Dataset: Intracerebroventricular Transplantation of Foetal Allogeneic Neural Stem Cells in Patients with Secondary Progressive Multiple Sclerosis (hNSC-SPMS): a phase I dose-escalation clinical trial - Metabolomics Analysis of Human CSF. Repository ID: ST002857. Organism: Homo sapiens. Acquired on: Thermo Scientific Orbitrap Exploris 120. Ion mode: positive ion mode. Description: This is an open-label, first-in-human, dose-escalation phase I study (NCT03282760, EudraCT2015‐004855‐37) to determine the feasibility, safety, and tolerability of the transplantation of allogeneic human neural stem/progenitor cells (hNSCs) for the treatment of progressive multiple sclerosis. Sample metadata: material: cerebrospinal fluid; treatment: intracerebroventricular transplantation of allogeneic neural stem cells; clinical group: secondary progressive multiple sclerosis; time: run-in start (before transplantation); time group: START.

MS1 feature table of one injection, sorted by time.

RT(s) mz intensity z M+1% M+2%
107 152.1070 2.0e5 - - -
107 203.0855 1.8e5 - - -
107 201.0733 1.4e5 - - -
107 136.1122 1.2e5 - - -
107 130.0652 9.2e4 - - -
107 165.9829 9.1e4 - - -
107 163.9402 7.6e4 - - -
107 189.9798 7.4e4 - - -
107 232.9802 7.4e4 - - -
107 312.3914 6.8e4 - - -
107 157.0859 6.4e4 - - -
107 175.9766 6.1e4 - - -
107 485.8120 6.1e4 - - -
107 218.9937 6.0e4 - - -
107 144.1020 5.6e4 - - -
107 201.0083 5.5e4 - - -
107 230.9824 5.4e4 - - -
107 466.8175 5.0e4 - - -
107 203.9715 4.9e4 - - -
107 182.0806 4.7e4 - - -
107 111.0393 4.6e4 - - -
107 148.9770 7.2e5 - - -
107 203.0813 4.8e5 - - -
107 114.9717 4.6e5 - - -
107 170.4693 4.2e5 - - -
107 128.9509 2.7e5 - - -
107 259.4019 2.6e5 - - -
107 148.9584 2.4e5 - - -
107 292.8768 1.5e5 2 28 -
107 246.3701 1.5e5 - - -
107 252.8861 1.5e5 - - -
107 325.3472 1.3e5 - - -
107 264.3808 1.2e5 - - -
107 301.8884 1.2e5 - - -
107 112.5195 1.0e5 - - -
107 117.9347 9.5e4 - - -
107 87.0918 8.9e4 - - -
107 177.9671 8.9e4 - - -
107 157.9637 8.8e4 - - -
107 197.9926 8.7e4 - - -
